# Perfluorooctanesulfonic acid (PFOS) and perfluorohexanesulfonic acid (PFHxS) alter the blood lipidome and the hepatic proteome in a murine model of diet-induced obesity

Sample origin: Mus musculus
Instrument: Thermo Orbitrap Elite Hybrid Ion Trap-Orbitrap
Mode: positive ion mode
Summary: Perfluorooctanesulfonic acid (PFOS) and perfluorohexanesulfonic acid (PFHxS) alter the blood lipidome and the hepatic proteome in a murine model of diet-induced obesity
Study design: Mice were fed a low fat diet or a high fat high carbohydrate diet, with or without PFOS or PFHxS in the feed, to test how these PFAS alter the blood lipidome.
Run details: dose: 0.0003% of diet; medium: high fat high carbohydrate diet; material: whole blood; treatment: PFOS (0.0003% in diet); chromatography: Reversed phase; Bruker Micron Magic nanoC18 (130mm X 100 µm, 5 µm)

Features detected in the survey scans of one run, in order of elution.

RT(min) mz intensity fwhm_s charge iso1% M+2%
36.35 385.178 1.8e3 193 - - -
36.35 549.038 1.4e3 100 - - -
36.35 725.556 9.9e2 197 - - -
36.35 492.034 9.4e2 32 - - -
36.35 813.618 7.7e2 49 - - -
36.43 367.314 5.0e3 101 - - -
36.43 762.217 4.8e3 117 - - -
36.43 623.154 4.3e3 17 - - -
36.43 399.058 4.3e3 45 - - -
36.43 1076.303 2.5e3 114 1 51 -
36.43 594.375 1.2e3 176 - - -
36.46 743.192 5.7e3 157 - - -
36.46 651.148 3.5e3 17 - - -
36.46 423.199 1.8e3 17 - - -
36.46 543.081 1.6e3 14 - - -
36.46 448.099 8.2e2 19 - - -
36.53 913.192 1.1e3 109 - - -
36.53 378.282 8.9e2 30 - - -
36.59 467.193 7.4e3 12 - - -
36.59 508.366 2.2e3 183 - - -
36.59 392.335 1.4e3 117 - - -
36.59 433.090 1.0e3 34 - - -
36.59 532.375 9.3e2 27 - - -
36.59 421.220 8.4e2 29 - - -
36.59 1222.343 6.8e2 34 - - -
36.62 625.318 3.8e3 12 - - -
36.62 352.083 2.8e3 12 - - -
36.62 650.438 1.1e3 116 - - -
36.62 478.998 7.1e2 27 - - -
36.66 501.077 1.3e3 160 - - -
36.66 492.068 1.2e3 66 - - -
36.72 567.065 1.8e3 89 - - -
36.72 425.232 7.8e2 26 - - -
36.72 790.622 7.8e2 20 - - -
36.77 727.160 1.4e3 164 - - -
36.77 552.305 1.4e3 30 - - -
36.77 683.007 1.1e3 86 - - -
36.77 474.040 1.1e3 29 - - -
36.77 354.809 8.3e2 29 - - -
36.81 367.209 6.1e3 11 - - -
36.81 389.306 4.9e3 32 1 25 -
36.81 530.323 2.3e3 28 - - -
36.81 522.118 6.5e2 31 - - -
36.86 417.066 1.9e3 43 - - -
36.86 482.324 1.1e3 70 - - -
36.86 528.308 9.5e2 12 - - -
36.86 354.676 7.6e2 23 - - -
36.86 475.038 7.0e2 12 - - -
36.86 409.221 6.6e2 20 - - -
36.91 744.191 2.6e3 162 - - -
36.91 387.290 1.6e3 28 - - -
36.91 705.209 1.0e3 26 - - -
36.91 395.368 8.2e2 69 - - -
36.91 409.134 7.7e2 23 - - -
36.91 409.115 7.2e2 45 - - -
36.96 391.092 2.1e3 17 - - -
36.96 371.316 1.5e3 39 - - -
36.96 441.069 1.1e3 38 - - -
36.96 391.246 1.1e3 97 - - -
36.96 357.281 8.9e2 29 - - -
36.96 354.645 8.7e2 31 - - -
37.01 387.238 1.6e3 13 - - -
37.01 518.321 1.2e3 85 - - -
37.01 438.705 7.4e2 34 - - -
37.01 1151.280 6.9e2 50 - - -
37.05 381.261 1.7e3 17 - - -
37.05 361.235 1.3e3 153 - - -
37.05 637.145 9.6e2 27 - - -
37.05 397.117 9.0e2 33 - - -
37.05 575.105 6.6e2 20 - - -
37.10 525.185 6.1e3 13 1 27 -
37.10 710.147 8.2e2 21 - - -
37.14 517.226 7.1e3 11 - - -
37.14 557.172 8.9e2 46 - - -
37.20 497.342 1.9e3 265 - - -
37.20 489.112 1.4e3 31 - - -
37.20 371.241 1.3e3 14 - - -
37.20 442.300 1.1e3 28 - - -
37.20 638.108 9.6e2 43 - - -
37.20 548.358 8.7e2 21 - - -
37.23 599.265 7.1e3 8 - - -
37.23 383.259 1.0e3 32 - - -
37.23 488.282 8.6e2 44 - - -
37.23 355.532 8.2e2 23 - - -
37.30 390.277 1.3e3 89 - - -
37.30 366.288 9.8e2 10 - - -
37.30 409.108 8.9e2 12 - - -
37.30 638.401 7.9e2 24 - - -
37.30 470.087 7.7e2 28 - - -
37.30 366.245 7.4e2 21 - - -
37.30 1220.344 6.6e2 16 1 121 -
37.33 404.979 1.3e3 199 - - -
37.33 790.621 8.6e2 26 - - -
37.33 460.987 7.2e2 14 - - -
37.37 365.320 1.5e3 202 - - -
37.40 389.251 5.2e3 12 - - -
37.40 487.279 2.6e3 161 - - -
37.40 361.060 8.0e2 21 - - -
37.43 669.173 1.0e3 23 - - -
37.43 359.219 7.7e2 22 - - -
